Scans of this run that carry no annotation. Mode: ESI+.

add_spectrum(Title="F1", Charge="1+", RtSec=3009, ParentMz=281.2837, peak_mz=[56.9230,69.1001,72.9530,81.0580,83.1150,85.0001,91.0160,109.0460,137.1200,150.9651,225.0430,239.2201,265.0091,267.0070], intensity=[5327,2299,4145,2758,2947,1824,4034,2685,1886,1817,1966,2153,3182,10000])

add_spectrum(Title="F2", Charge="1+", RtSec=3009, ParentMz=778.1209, peak_mz=[102.0461,386.8210,443.6971,470.9181,485.8170,512.9230,516.8120,528.7421,544.8820,566.9180,580.9050,593.9460,608.0640,717.9570], intensity=[7344,8247,4661,10000,5342,9888,6235,3015,5889,2343,6470,7285,9590,9072])

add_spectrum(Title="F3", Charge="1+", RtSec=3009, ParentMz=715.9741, peak_mz=[386.9290,428.8430,470.7380,484.6690,485.0550,485.7820,498.7831,512.9271,523.9330,538.6750,544.8620,565.8580,580.8700,608.0510], intensity=[6328,6943,5371,3098,3755,6958,4714,6128,10000,3508,4666,3799,4512,6182])

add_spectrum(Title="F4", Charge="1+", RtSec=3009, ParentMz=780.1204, peak_mz=[102.0540,146.8930,184.0890,425.0901,509.1461,514.8810,523.6080,550.9631,551.4290,575.6300,582.9390,597.5560,721.4600,731.5360], intensity=[3464,2078,8643,2600,2795,3423,2118,10000,2903,2854,5767,6558,5908,2115])

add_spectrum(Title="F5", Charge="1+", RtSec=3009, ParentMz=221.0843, peak_mz=[56.9780,73.0520,75.0230,91.0920,92.0320,93.0070,107.0851,121.0360,135.0601,149.0611,163.0091,177.0940,209.0090], intensity=[305,1976,777,2169,373,959,451,342,332,10000,324,497,619])

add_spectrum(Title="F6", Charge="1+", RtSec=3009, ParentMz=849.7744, peak_mz=[83.0870,183.9920,311.0911,549.7510,550.6041,551.4291,552.5240,575.4271,576.6370,577.6050,578.6000,604.6141,613.2760,726.8270], intensity=[2551,1302,1045,4077,10000,2054,5400,5576,7212,5024,4324,2001,1665,1043])

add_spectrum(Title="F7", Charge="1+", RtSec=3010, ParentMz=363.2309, peak_mz=[56.9250,102.1210,148.9630,250.8990], intensity=[2932,8574,10000,694])

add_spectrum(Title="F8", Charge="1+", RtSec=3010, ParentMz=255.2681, peak_mz=[54.9121,56.9961,67.0210,69.0221,71.0720,80.9550,83.0400,97.0721,98.9910,109.1060,114.0080,135.0031,141.8460,199.1350], intensity=[4288,10000,2139,5241,2039,2230,2739,3831,2278,1857,3219,2184,3848,1717])

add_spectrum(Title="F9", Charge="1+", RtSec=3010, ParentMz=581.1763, peak_mz=[197.0160,198.1051,353.8510,382.1111,396.8221,411.1200,412.0220,423.6570,424.0230,465.9951,507.9100,508.2601,537.2181,550.1011], intensity=[4495,3752,6191,10000,4092,5967,7407,5474,7588,5552,3386,2676,3281,4995])

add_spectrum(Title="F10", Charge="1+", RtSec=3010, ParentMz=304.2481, peak_mz=[54.9570,68.9930,70.9431,81.1030,83.0330,87.9510,98.9940,111.0960,113.0590,117.0840,142.9671,160.0260,199.1261,215.0401], intensity=[773,4575,315,735,434,459,405,10000,2045,673,405,338,831,963])

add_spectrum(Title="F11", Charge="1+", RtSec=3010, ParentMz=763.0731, peak_mz=[88.0201,184.0110,202.1331,216.9780,355.0640,367.1890,426.6900,537.9350,538.3030,561.2980,572.7720,647.2370,679.1990,732.3030], intensity=[10000,2454,2448,2142,2194,3130,3232,2036,2214,2842,3076,2306,2190,6411])

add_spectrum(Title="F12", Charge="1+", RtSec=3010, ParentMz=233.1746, peak_mz=[57.0091,58.8980,69.0070,80.9780,94.9550,104.9760,107.0861,109.0960,177.0320,191.2341,205.0290,214.9640,217.1100,218.0431], intensity=[10000,3206,2913,1630,3028,2256,2913,2408,5525,1982,1952,2345,1620,1566])

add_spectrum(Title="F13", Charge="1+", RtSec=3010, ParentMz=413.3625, peak_mz=[58.9420,70.9911,88.0410,97.0680,101.0530,110.9290,129.1121,143.0060,189.0190,202.9091,239.1450,358.1900,385.9610,413.3570], intensity=[2944,10000,2874,2408,2532,2041,6782,2944,2778,3159,2124,1761,1833,9316])

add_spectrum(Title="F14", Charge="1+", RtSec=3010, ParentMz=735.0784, peak_mz=[74.0680,88.0920,102.0500,183.9431,291.1220,382.8370,396.7200,466.9400,508.6880,511.9111,523.8750,550.9191,565.6590,606.9290], intensity=[1592,1904,10000,1779,1694,3330,1173,1226,1355,2871,1517,4680,1218,1212])

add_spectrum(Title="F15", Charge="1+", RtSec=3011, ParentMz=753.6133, peak_mz=[184.0450,184.9460,185.9800,466.8560,550.9741,570.4821], intensity=[10000,2644,1230,328,470,764])

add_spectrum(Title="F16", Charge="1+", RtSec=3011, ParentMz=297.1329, peak_mz=[54.9871,56.9300,70.9470,73.0280,81.0910,91.0831,93.0650,121.1210,225.0730,226.2710,227.0500,228.8560,281.0740,283.1180], intensity=[4607,1605,1243,2844,2651,3018,1528,850,4888,804,10000,861,1344,1967])

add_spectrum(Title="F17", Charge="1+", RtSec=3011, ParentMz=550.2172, peak_mz=[221.0130,222.0200,223.0401,238.9740,240.0750,241.0540,300.9621,356.8070,372.0380,383.9000,384.7960,426.7800,468.8470,510.9580], intensity=[821,423,409,524,649,762,489,3171,538,428,10000,6104,3879,2256])

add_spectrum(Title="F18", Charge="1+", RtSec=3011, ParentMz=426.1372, peak_mz=[56.9851,58.9590,70.9841,88.1090,99.0761,101.0841,228.9640,270.9290,355.7870,369.7630,383.8951,384.7530,397.7241,408.7160], intensity=[549,491,477,384,415,3040,1954,1060,10000,418,1025,465,334,344])

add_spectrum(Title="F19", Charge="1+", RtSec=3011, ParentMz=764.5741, peak_mz=[102.0560,102.8881,135.0760,184.0770,243.0600,334.7360,467.1260,468.4040,561.3741,568.2010,625.4741,679.6360,696.7680], intensity=[3872,494,331,10000,323,374,305,331,384,538,1699,930,431])

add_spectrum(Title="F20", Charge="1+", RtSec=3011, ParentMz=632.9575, peak_mz=[284.7810,354.0061,356.7851,357.8191,371.8721,372.9120,381.7780,400.1310,423.7440,456.5120,465.8230,523.0760,549.6130,550.0970], intensity=[3665,3152,4304,8945,4277,3567,5356,4651,7466,3005,10000,3149,5923,8672])

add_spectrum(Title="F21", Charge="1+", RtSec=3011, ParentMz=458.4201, peak_mz=[74.0851,88.0651,121.1210,127.0971,184.9811,189.0630,203.2160,308.1160,315.2041,358.8931,360.9260,428.4630,440.0710,458.4180], intensity=[1350,10000,1550,9678,1919,1053,4780,1807,1420,1693,1025,1367,1198,5957])

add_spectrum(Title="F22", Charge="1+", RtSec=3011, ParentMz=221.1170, peak_mz=[72.9861,73.9781,74.9730,75.9050,86.9870,88.0250,90.9940,92.0340,94.9920,165.9450,176.1370,180.0510,204.1611,207.9050], intensity=[8008,4451,376,328,356,899,10000,4719,557,322,501,508,524,512])

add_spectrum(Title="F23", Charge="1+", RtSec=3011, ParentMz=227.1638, peak_mz=[54.9431,73.0540,82.9891], intensity=[10000,1978,4849])

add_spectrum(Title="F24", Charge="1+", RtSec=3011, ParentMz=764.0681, peak_mz=[71.0460,88.0610,103.0991,269.1980,354.6980,391.1860,438.7980,441.8900,509.9431,526.7700,527.1551,611.7230,659.2300,747.3120], intensity=[2756,10000,5928,2852,3247,2893,3403,3667,3635,4158,2722,2749,2732,4146])

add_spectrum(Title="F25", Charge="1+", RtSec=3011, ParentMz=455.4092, peak_mz=[56.9430,88.0510,102.1241,149.0390,171.1630,213.0811,231.0840,356.9001,357.4110,357.9290,385.2760,385.7791,413.9120,437.4531], intensity=[1332,916,3650,2151,778,920,10000,1176,994,1796,1143,1760,882,1335])

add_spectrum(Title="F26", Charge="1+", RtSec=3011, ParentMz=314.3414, peak_mz=[54.9431,56.9090,79.0611,81.0360,91.0090,92.0991,99.1200,148.9670,150.0000,152.9880,225.1030], intensity=[7437,405,479,4351,5220,3359,807,2448,1736,514,10000])

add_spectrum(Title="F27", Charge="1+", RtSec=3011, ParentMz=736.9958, peak_mz=[88.0831,356.8720,384.7610,426.3331,426.9041,468.9180,483.6760,511.0280,525.9191,552.9611,553.5000,557.7970,584.9970,629.1691], intensity=[4333,2783,2439,3281,2534,2708,2013,8799,8989,10000,1460,1974,2086,2688])

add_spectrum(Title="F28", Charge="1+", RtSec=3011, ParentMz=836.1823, peak_mz=[102.1340,123.1220,184.1200,347.9980,360.0970,369.2371,439.8730,467.9001,509.7220,525.0220,541.6150,551.9130,557.0720,677.2620], intensity=[10000,1895,4836,1296,1205,2198,1672,1215,1289,1423,1627,2319,1442,1716])

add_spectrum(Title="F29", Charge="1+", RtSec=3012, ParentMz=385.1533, peak_mz=[73.0321,91.1160,149.0310,161.8381,223.0410,225.1281,226.0630,227.0161,229.0610,241.0390,245.9050,297.0430,298.1851,358.8760], intensity=[2805,2722,2974,2218,3821,6587,2532,10000,2793,5527,2214,2556,2357,4177])

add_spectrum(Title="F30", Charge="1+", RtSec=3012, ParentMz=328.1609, peak_mz=[56.9351,73.0460,88.0830,91.0310,99.0040,102.0860,148.9930,221.0830,225.1070,227.0210,233.1081,239.0480,244.1640,252.1180], intensity=[737,899,488,679,1672,945,381,7441,2952,847,727,10000,684,496])

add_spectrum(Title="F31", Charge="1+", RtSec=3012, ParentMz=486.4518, peak_mz=[58.9070,59.9341,88.0311,103.0810,132.0681,358.6900,361.0840,374.6530,398.9390,402.3480,402.8681,403.2690,406.2290,407.2201], intensity=[2551,10000,6694,1114,627,1143,647,870,840,1130,670,677,648,660])

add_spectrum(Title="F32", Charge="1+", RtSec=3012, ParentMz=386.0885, peak_mz=[73.0721,91.0971,166.9660,218.9820,221.1650,222.1210,225.0990,226.1310,239.2340,239.9660,296.1360,299.8550,300.2050,357.9840], intensity=[2773,2379,3176,3572,2747,4119,9375,10000,4209,2842,2712,2166,2212,5845])

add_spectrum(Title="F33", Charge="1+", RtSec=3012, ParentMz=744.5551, peak_mz=[97.0671,184.0170,385.6960,413.8830,428.7230,470.7560,496.8401,497.8120,511.8091,512.9150,538.7711,539.9650,603.6010,621.8550], intensity=[1042,10000,701,874,1390,676,767,2527,732,2505,576,4082,3289,2693])

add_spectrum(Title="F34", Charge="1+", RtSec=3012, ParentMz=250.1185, peak_mz=[57.0250,57.9550,58.9670,81.0830,88.1000,101.0871,134.1310,161.1421,164.0641,190.0371,194.1351,204.1300,205.9760,232.0300], intensity=[9565,3625,4221,7170,7474,5636,4986,4067,3929,3899,3931,3716,3913,10000])

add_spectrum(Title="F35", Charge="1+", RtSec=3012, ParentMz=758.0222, peak_mz=[184.0200,299.0720,354.9380,356.6860,358.9140,384.9400,400.9500,414.9730,426.7570,429.0730,441.7751,468.8380,510.9200,553.0260], intensity=[10000,5732,1831,1716,1853,2612,1630,2146,2637,1664,1636,1560,3408,5713])

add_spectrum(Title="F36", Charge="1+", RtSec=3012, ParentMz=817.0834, peak_mz=[183.8260,184.1491,185.2311,424.9861,425.7591,441.8030,455.0680,491.1860,509.8810,525.0400,525.6620,551.7670,576.8400,757.0030], intensity=[3958,10000,2598,1584,1740,1920,1209,1500,3865,3665,1237,4351,1224,1676])

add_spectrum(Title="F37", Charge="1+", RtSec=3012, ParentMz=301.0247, peak_mz=[69.9011,95.1081,99.0380,109.1141,113.0271,129.0260,159.0360,161.0010,163.0040,218.8601,228.8740,254.9591,272.9160,283.0921], intensity=[3522,4308,4891,3466,6862,4149,5346,3813,7367,4715,4452,10000,5341,9070])

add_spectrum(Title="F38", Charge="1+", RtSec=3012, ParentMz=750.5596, peak_mz=[86.0620,88.0890,97.0770,144.9450,184.1071,184.8130,202.9100,361.1211,362.1121,569.5610,598.6351,632.9880], intensity=[345,2031,432,324,10000,350,520,1127,321,407,310,334])

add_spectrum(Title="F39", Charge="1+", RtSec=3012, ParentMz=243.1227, peak_mz=[54.9271,57.0601,70.9760,87.9790,95.0770,102.0930,109.0700,113.0800,121.0630,135.0480,159.1240,187.0271,215.1390,243.1240], intensity=[9126,3054,1455,1714,1923,2998,1238,5244,1934,1627,1456,1495,1279,10000])

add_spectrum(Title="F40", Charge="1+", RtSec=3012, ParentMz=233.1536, peak_mz=[56.8940,58.9621,69.0290,95.0950,100.1220,105.0530,109.1361,119.0590,121.0990,159.0480,170.9660,177.2070,205.1261,215.1880], intensity=[10000,8398,2852,4454,1798,2341,2008,2053,5435,3506,1774,7103,3110,5201])

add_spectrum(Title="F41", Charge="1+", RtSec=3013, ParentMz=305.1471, peak_mz=[56.9660,69.0491,111.0390,112.1040,121.0811,149.0890,160.8840,164.0530,196.9290,217.2370,218.9991,245.0951,259.1311,287.2141], intensity=[1332,2642,4414,3215,1260,1153,1782,10000,1182,1246,1682,1105,1448,1674])

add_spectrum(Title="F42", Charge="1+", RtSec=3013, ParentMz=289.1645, peak_mz=[54.9260,56.9410,83.0500,88.0700,97.1250,99.0520,105.0310,121.0840,147.0550,163.1251,173.0960,205.1860,229.0360,243.2250], intensity=[1909,1816,814,1578,791,10000,927,1116,1027,1385,859,895,1260,1561])

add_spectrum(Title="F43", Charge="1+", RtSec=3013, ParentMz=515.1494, peak_mz=[88.0540,89.0211,102.1020,120.9660,356.9570,373.1541,384.4140,384.8460,398.8170,420.9780,421.2940,426.8461,430.7191,459.2071], intensity=[10000,2507,485,466,1267,465,1526,1597,543,518,410,585,428,474])

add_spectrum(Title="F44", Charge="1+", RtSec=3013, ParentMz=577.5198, peak_mz=[68.9140,70.9990,80.9800,95.0881,97.0180,102.1050,109.1220,120.8810,134.9820,149.0540,239.2680,247.2821,265.1701,387.4080], intensity=[6831,5779,5984,10000,7546,5084,7325,1670,4252,1863,2342,2836,4407,1767])

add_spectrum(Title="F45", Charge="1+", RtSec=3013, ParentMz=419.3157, peak_mz=[56.9440,69.0660,70.9311,72.0051,83.0920,85.0530,97.0700,121.1130,132.8600,149.0480,150.0340,171.1400,172.1151,257.1310], intensity=[1938,1467,2991,998,1200,2520,1036,1224,959,2097,2169,10000,7139,1028])

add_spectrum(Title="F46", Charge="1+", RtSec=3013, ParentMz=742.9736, peak_mz=[183.9661,355.7740,383.8220,411.7850,453.7970,495.8870,510.9580,524.6880,525.1050,536.9061,537.9410,577.8420,619.9110,700.8801], intensity=[891,867,997,3711,2871,2272,4797,836,902,1136,10000,947,7700,790])

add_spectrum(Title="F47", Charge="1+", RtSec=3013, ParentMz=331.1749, peak_mz=[54.9010,57.0010,71.0800,73.0001,81.0100,95.0170,97.1170,98.9560,116.9830,149.0011,177.0190,229.0161,271.0610,313.3890], intensity=[959,1086,1223,615,561,756,653,10000,1116,579,659,1677,1447,712])

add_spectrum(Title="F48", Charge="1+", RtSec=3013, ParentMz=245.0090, peak_mz=[54.9450,56.0021,72.9700,83.0561,84.0780,99.0100,111.0740,119.0450,121.0981,143.0150,144.9691,160.9651,162.9080,217.0491], intensity=[7156,2926,1997,8252,4395,10000,1795,4305,2043,2577,3578,4704,5125,2029])

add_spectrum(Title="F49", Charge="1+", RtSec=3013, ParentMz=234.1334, peak_mz=[54.8960,56.9930,70.9950,88.9681,101.0290,111.0250,128.8270,146.9380,154.9580,173.0740,177.7900,199.0080,216.0810,217.1010], intensity=[1366,981,657,1096,1519,5957,795,760,7168,10000,795,1100,872,9897])

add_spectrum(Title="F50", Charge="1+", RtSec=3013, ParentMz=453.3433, peak_mz=[71.0050,88.0340,102.0881,109.0481,120.9551,165.9210,209.2220,210.0811,226.2610,307.2990,369.0260,411.1090,435.3500,436.2300], intensity=[825,738,4825,579,696,552,1935,1131,965,615,793,608,10000,695])

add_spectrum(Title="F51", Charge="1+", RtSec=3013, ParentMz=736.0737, peak_mz=[74.0080,88.0710,102.0780,425.8870,440.8661,468.2910,497.5860,509.8040,510.1711,524.9761,544.7620,552.0460,657.7090,658.1021], intensity=[1078,1631,10000,690,1028,547,487,504,800,960,482,2466,609,549])

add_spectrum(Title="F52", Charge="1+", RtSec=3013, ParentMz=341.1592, peak_mz=[55.0010,56.9480,73.0360,74.0510,85.0340,91.0021,92.0110,99.0760,99.9900,102.1001,240.0771,286.2030,299.9730,326.0180], intensity=[2072,2382,7280,2671,1050,10000,1576,5522,1544,1453,989,891,853,4231])

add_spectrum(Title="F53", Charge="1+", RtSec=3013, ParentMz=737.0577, peak_mz=[88.1040,102.1340,102.9161,356.9840,384.6870,400.7630,427.0000,468.9710,510.8701,525.8760,553.0021,584.9360,585.5320,659.0560], intensity=[1676,10000,1587,1622,2179,1320,1538,5005,4446,2439,6953,1416,1287,1460])

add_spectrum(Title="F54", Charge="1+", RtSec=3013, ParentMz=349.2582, peak_mz=[57.0230,70.9870,88.0890,98.9761,109.1011,147.0670,148.9680,162.9330,212.8691,228.9470,270.9800,291.2770,331.1690,332.3880], intensity=[1962,1028,4514,630,590,10000,868,772,623,2710,593,678,578,614])

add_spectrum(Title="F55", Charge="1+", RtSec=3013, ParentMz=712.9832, peak_mz=[353.7170,381.7620,396.7770,423.8480,465.7621,466.2910,507.8911,512.0970,531.0130,539.8691,561.2271,575.9300,577.0101,589.0101], intensity=[2930,7568,1531,6851,6475,1884,10000,2140,1517,1635,1969,6099,1516,1935])

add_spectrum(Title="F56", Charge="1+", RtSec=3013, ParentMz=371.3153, peak_mz=[72.9781,91.0191,93.0640,100.9780,110.9520,129.0740,147.0250,187.0940,285.0750,286.1911,287.0351,300.9300,355.0921,356.9781], intensity=[7705,7207,1561,1655,2052,3081,1346,1444,2744,1367,10000,1423,3213,4385])

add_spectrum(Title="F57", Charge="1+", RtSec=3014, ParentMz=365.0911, peak_mz=[83.0461,86.0590,88.0641,89.1120,103.0400,109.1500,111.0970,123.0870,142.1280,177.0300,283.0461,308.8220,321.0310,337.0190], intensity=[2644,1263,10000,2286,4525,1580,1423,2672,1410,1721,1308,2049,1419,1937])

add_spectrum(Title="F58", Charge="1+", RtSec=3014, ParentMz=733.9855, peak_mz=[73.9530,88.0770,102.1080,184.0620,356.8501,466.1920,468.6930,502.0060,510.9631,512.0370,515.7080,526.7310,549.9291,556.5180], intensity=[3064,2305,10000,2188,1157,1064,1001,1272,1556,942,1207,1641,1114,885])

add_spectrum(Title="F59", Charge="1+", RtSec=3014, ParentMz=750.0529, peak_mz=[88.1001,102.0900,396.7520,440.8080,448.6691,476.6670,510.7540,525.3181,555.0361,567.7970,569.6000,621.3851,672.9280,691.0190], intensity=[10000,3005,397,497,414,331,443,447,371,329,367,561,400,474])

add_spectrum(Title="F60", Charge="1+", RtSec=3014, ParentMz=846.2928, peak_mz=[221.1301,224.9270,239.1440,278.9930,281.2551,295.2970,355.0881,369.1110,476.0951,498.4770,528.6810,549.5790,573.4800,575.3050], intensity=[4722,7344,10000,2333,2900,6323,4214,2827,2434,2681,2390,2330,2747,3320])

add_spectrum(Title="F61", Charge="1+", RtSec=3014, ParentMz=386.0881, peak_mz=[73.0020,91.0140,149.0130,166.9910,223.0590,225.0560,225.9570,226.9960,239.0100,240.0020,241.0291,299.0720,300.9990,358.7230], intensity=[1523,1671,2408,2203,2168,5166,1838,7407,1696,1718,3000,1357,2448,10000])

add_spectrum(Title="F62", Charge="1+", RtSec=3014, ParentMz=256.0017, peak_mz=[56.9620,60.0411,68.9441,71.0791,73.9441,83.1160,85.0051,88.0420,89.0650,97.9930,112.9520,132.9610,142.0020,182.0351], intensity=[7421,2554,7004,3560,2423,3351,6664,8255,10000,2575,2950,4560,2610,2764])

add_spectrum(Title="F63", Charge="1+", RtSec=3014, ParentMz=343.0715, peak_mz=[73.0261,73.9680,74.9471,90.9660,92.0060,101.0280,105.0851,162.8310,163.1550,254.9820,282.9480,300.9110,326.7280,327.1200], intensity=[10000,1641,2698,5674,1329,1875,4497,3989,6875,2644,2820,1934,1346,3811])

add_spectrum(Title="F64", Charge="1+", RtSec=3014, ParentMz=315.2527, peak_mz=[54.9381,57.0750,68.9510,71.0020,81.0950,91.0650,92.0470,97.1310,121.1451,139.0450,148.9230,185.0641,203.1151,226.1541], intensity=[3594,3813,2017,3376,3560,5518,2864,2170,6040,10000,3689,2659,9429,4324])

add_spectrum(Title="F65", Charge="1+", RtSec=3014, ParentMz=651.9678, peak_mz=[355.7390,383.8370,399.7090,424.9690,425.9010,467.0250,467.7480,482.9170,510.0110,513.7191,525.0140,552.0391,552.5740,583.9880], intensity=[1080,4187,1100,833,4600,900,4897,3096,7017,825,6128,10000,1317,1276])

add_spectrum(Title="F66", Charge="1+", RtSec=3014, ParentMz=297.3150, peak_mz=[54.9501,56.9890,69.0660,71.0280,72.9921,74.9930,81.0350,83.0340,90.9800,225.0421,226.0461,226.9560,229.0630,283.0020], intensity=[2261,2981,1322,1348,2235,1121,1586,923,2856,3613,1401,10000,1913,1628])

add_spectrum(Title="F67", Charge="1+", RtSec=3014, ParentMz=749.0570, peak_mz=[88.0760,101.9520,245.1220,279.0121,367.2260,427.0211,459.8880,499.0441,516.8770,520.9250,542.9850,543.8870,701.1850,731.8450], intensity=[10000,1362,388,500,514,552,510,427,460,516,788,430,531,641])

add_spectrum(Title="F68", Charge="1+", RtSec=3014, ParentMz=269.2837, peak_mz=[54.9330,57.0080,69.0930,81.0690,83.0391,98.9901,213.1440], intensity=[3328,778,345,616,685,10000,388])

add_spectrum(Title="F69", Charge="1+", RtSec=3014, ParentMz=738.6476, peak_mz=[85.9590,102.0500,146.9270,184.0320,184.9771,423.5181,507.9160,535.0621], intensity=[359,1548,337,10000,2328,412,498,667])

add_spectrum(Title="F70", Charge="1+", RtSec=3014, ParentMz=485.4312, peak_mz=[59.0121,70.9971,94.9760,101.0780,102.0470,123.1091,202.1270,266.2231,284.0040,356.7281,357.9280,373.7231,374.1801,467.4841], intensity=[5317,823,851,869,10000,1155,2159,769,1631,1396,845,2175,774,1055])

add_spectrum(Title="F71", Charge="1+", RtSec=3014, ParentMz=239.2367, peak_mz=[44.9531,56.8970,59.0150,73.0040,89.0750,90.9990,94.9780,102.1140,104.9550,109.0930,119.0860,123.0570,133.0200,221.1001], intensity=[3436,2112,934,6009,2854,5859,989,6535,3040,1412,960,1304,776,10000])

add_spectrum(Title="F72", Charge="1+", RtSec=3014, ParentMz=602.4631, peak_mz=[67.0660,68.9421,81.0170,83.0081,102.0581,121.0750,399.6960,412.7020,413.0660,454.8330,469.8660,497.1130,511.8381,578.7350], intensity=[1625,1013,1494,900,10000,754,830,1213,978,1083,727,967,941,818])

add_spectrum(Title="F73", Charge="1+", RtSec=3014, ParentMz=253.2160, peak_mz=[56.9530,69.0301,71.0441,80.9070,95.0730,97.0001,98.9460,108.9990,123.0230,141.0780,179.1190,197.0621,211.0350,229.0311], intensity=[7106,2384,2178,2699,2851,2059,9096,2588,2720,5232,2556,10000,2332,3263])

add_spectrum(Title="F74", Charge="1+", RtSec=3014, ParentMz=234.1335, peak_mz=[57.0031,95.0030,101.0490,118.0770,123.0410,133.1271,161.1190,174.0580,175.1571,179.1470], intensity=[8672,485,440,548,630,353,370,345,488,10000])

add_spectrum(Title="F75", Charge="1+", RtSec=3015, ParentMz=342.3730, peak_mz=[54.9580,56.9030,71.0580,74.0430,83.0460,85.0590,90.9930,92.1011,99.0340,100.0711,108.9721,110.9610,176.8931,251.0140], intensity=[2185,10000,4187,2078,1895,4839,1703,2032,9365,3025,2128,3164,1649,1760])

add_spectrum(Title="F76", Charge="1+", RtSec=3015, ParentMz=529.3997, peak_mz=[84.9760,86.0520,88.0920,101.8490,103.0780,104.0650,133.1070,183.9780,257.9770,277.1041,284.8680,410.8960,473.1670,511.4200], intensity=[741,605,1672,1510,10000,7818,550,9151,442,474,672,636,409,1765])

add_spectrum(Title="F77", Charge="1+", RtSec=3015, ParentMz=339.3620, peak_mz=[54.9621,56.9320,69.0381,71.0410,81.0890,83.0231,95.0950,97.0820,98.0890,109.0800,111.0870,149.1170,304.2670,322.3541], intensity=[3061,10000,7682,3419,5338,7870,5607,7623,3255,4309,6068,3102,4827,3533])

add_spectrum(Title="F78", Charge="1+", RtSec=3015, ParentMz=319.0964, peak_mz=[71.0670,81.0351,98.9950,105.0290,112.9881,114.0521,121.0060,148.9610,179.0891,203.2261,225.0550,273.2820,301.2830,303.8180], intensity=[1105,1900,10000,1823,1992,1487,9771,1615,1265,1291,3755,1494,2299,1375])

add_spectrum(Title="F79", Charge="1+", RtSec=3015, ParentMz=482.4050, peak_mz=[56.9740,85.0420,88.1040,89.0810,133.0940,139.9700,142.0530,177.1060,199.1811,239.2491,283.1070,370.7550,371.0730,398.3911], intensity=[2566,3147,2505,10000,8071,2148,3538,3416,2142,2264,4009,2416,1989,2415])

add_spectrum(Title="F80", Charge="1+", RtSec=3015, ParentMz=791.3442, peak_mz=[102.0771,124.9461,132.9900,184.0400,262.2340,314.0700,315.3880,315.7641,439.0811,521.5660,651.5430,734.0850,774.6650,775.2941], intensity=[2981,514,441,10000,512,605,3735,614,415,757,1008,519,919,836])

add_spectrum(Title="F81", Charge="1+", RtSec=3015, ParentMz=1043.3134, peak_mz=[384.6831,385.1510,399.6781,409.3890,426.9660,468.7890,469.2530,483.8251,510.9590,520.7460,525.8730,551.9070,552.9741,699.0740], intensity=[2668,2332,2559,2708,4360,4363,2727,6055,5513,2417,9067,3669,10000,6875])

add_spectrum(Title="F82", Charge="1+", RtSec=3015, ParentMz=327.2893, peak_mz=[56.9970,67.0270,94.9690,98.9380,109.0900,151.9761,152.9821,174.8530,201.2000,215.1480,229.1270,232.9970,243.1530,251.0670], intensity=[1700,571,840,10000,463,575,1890,1725,543,714,868,3333,903,2060])

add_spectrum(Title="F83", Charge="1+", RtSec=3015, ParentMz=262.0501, peak_mz=[83.0910,95.0760,99.1130,109.0431,117.9270,133.0180,148.0620,149.9021,158.8370,159.8641,160.9371,164.1501,177.9350,219.9900], intensity=[1226,1079,7595,1122,1044,2103,1310,1393,3630,2315,1735,1549,10000,1094])

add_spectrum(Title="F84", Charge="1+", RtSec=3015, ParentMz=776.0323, peak_mz=[316.3720,384.7440,426.6851,441.8120,472.8180,483.8150,510.9290,514.7420,526.9380,542.9030,578.9400,591.9050,605.9390,715.9841], intensity=[1757,4568,3564,2556,1637,3049,10000,3394,2438,6509,3906,2389,3118,5444])

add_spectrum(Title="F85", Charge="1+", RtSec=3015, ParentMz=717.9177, peak_mz=[356.8580,384.8111,400.8630,401.7600,428.8870,470.9110,485.7991,495.8141,512.9161,523.7750,527.8311,544.9821,565.9000,580.9440], intensity=[3528,3884,4731,4160,8564,10000,3105,6069,9692,9512,3276,3088,5347,6646])

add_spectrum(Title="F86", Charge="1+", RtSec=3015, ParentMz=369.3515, peak_mz=[56.9780,71.0161,73.0490,91.0031,101.0390,110.9581,129.0771,147.1021,149.0450,268.8820,285.0440,300.9940,355.0851,357.7810], intensity=[1794,2142,3481,3257,4546,7930,10000,4365,919,1010,5317,1096,1997,2061])

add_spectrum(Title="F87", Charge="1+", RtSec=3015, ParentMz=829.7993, peak_mz=[85.9430,95.0910,184.0810,225.0470,523.3870,570.5780], intensity=[352,513,2388,388,3472,10000])

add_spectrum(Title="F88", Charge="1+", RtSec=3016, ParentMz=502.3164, peak_mz=[74.0190,75.0270,100.1130,102.1401,119.0870,149.1420,202.1060,308.1860,335.0081,359.0800,361.1780,386.2791,397.3170,485.3511], intensity=[7852,1605,1100,10000,2931,1250,2822,3529,2213,1308,1442,1111,1467,2117])

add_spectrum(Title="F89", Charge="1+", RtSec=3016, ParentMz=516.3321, peak_mz=[89.0060,102.0871,118.9871,127.1420,327.0301,355.2120,415.1660], intensity=[1272,10000,1228,363,417,1823,455])

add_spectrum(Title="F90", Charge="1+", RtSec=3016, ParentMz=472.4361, peak_mz=[69.0421,74.0540,88.0551,102.0840,133.1091,231.0941,256.2211,356.8080,358.9310,360.8380,376.3231,388.7290,389.0360,454.3900], intensity=[1301,1646,4597,10000,625,1792,1057,1279,1161,1176,1100,935,623,638])

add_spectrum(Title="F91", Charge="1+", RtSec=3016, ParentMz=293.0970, peak_mz=[56.9540,58.9060,97.0870,101.0100,123.0660,148.9700,161.1160,173.0320,180.9801,191.0430,195.1470,197.0630,233.0981,274.9380], intensity=[1217,1130,673,10000,8154,3005,644,580,926,500,580,1249,568,484])

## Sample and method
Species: Homo sapiens
Acquired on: Orbitrap Eclipse
Study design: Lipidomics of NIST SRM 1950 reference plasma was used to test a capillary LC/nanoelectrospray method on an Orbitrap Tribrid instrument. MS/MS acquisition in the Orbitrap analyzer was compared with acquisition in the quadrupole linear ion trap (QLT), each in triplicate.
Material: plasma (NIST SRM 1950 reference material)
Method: MS/MS in quadrupole linear ion trap
Project: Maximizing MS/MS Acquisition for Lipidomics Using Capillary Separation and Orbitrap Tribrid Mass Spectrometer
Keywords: lipidomics, nanoLC, tribrid instrument
